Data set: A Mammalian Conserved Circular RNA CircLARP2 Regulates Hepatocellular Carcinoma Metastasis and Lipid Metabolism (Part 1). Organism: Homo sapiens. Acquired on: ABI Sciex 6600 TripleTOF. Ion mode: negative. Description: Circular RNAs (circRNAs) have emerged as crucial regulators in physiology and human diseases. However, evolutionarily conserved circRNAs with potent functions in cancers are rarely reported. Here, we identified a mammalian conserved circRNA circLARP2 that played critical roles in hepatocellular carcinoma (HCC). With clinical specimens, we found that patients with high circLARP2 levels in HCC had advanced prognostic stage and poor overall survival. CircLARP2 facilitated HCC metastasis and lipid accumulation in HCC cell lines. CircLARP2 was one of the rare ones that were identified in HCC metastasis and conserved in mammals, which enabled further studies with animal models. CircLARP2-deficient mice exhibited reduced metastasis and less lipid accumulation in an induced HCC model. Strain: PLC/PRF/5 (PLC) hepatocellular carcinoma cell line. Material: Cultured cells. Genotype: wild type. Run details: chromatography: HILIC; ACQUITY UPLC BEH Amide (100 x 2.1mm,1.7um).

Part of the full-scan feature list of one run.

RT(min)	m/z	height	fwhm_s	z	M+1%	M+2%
21.41	472.9187	9.3e4	29	-	-	-
21.42	760.8463	1.9e5	22	-	-	-
21.44	556.8839	3.0e5	31	-	-	-
21.44	620.8604	1.4e5	13	-	-	-
21.46	624.8714	2.5e5	28	-	-	-
21.48	488.8964	2.6e5	39	-	-	-
21.48	430.9296	1.6e5	38	-	-	-
21.49	530.8688	1.6e5	36	-	-	-
21.49	614.8430	1.1e5	24	-	-	-
21.49	750.8176	1.1e5	32	-	-	-
21.49	792.8006	9.4e4	39	-	-	-
21.51	640.8437	1.9e5	27	-	-	-
21.55	390.8931	2.0e5	32	1	15	-
21.55	336.9433	1.7e5	31	-	-	-
21.55	594.8572	1.0e5	15	-	-	-
21.57	504.8680	1.7e5	42	-	-	-
21.58	724.8138	1.2e5	34	1	34	-
21.58	268.9554	1.1e5	40	-	-	-
21.62	458.8821	1.3e5	30	-	-	-
21.62	404.9310	1.2e5	29	-	-	-
21.64	322.9057	3.1e5	36	-	-	-
21.64	656.8275	1.2e5	38	-	-	-
21.64	244.8889	1.1e5	27	-	-	-
21.66	526.8707	1.2e5	18	-	-	-
21.73	254.9179	6.4e5	40	-	-	-
21.73	588.8411	1.5e5	34	-	-	-
21.78	260.8745	1.2e5	33	-	-	-
21.78	232.9358	1.2e5	24	-	-	-
21.80	452.8638	1.9e5	43	-	-	-
21.80	232.9230	9.6e4	40	-	-	-
21.82	384.8759	2.9e5	44	-	-	-
21.82	520.8524	1.6e5	42	-	-	-
21.93	316.8886	3.3e5	70	-	-	-
22.00	248.9008	5.3e5	69	-	-	-
22.01	226.9185	2.1e5	78	-	-	-
22.01	514.8349	1.3e5	55	-	-	-
22.05	718.7988	9.3e4	22	-	-	-
22.07	582.8237	1.1e5	60	-	-	-
22.14	446.8465	1.6e5	63	-	-	-
22.18	310.8718	1.9e5	71	-	-	-
22.36	378.8590	1.4e5	67	-	-	-
22.67	408.8743	1.1e5	53	-	-	-
22.67	700.8083	1.0e5	57	-	-	-
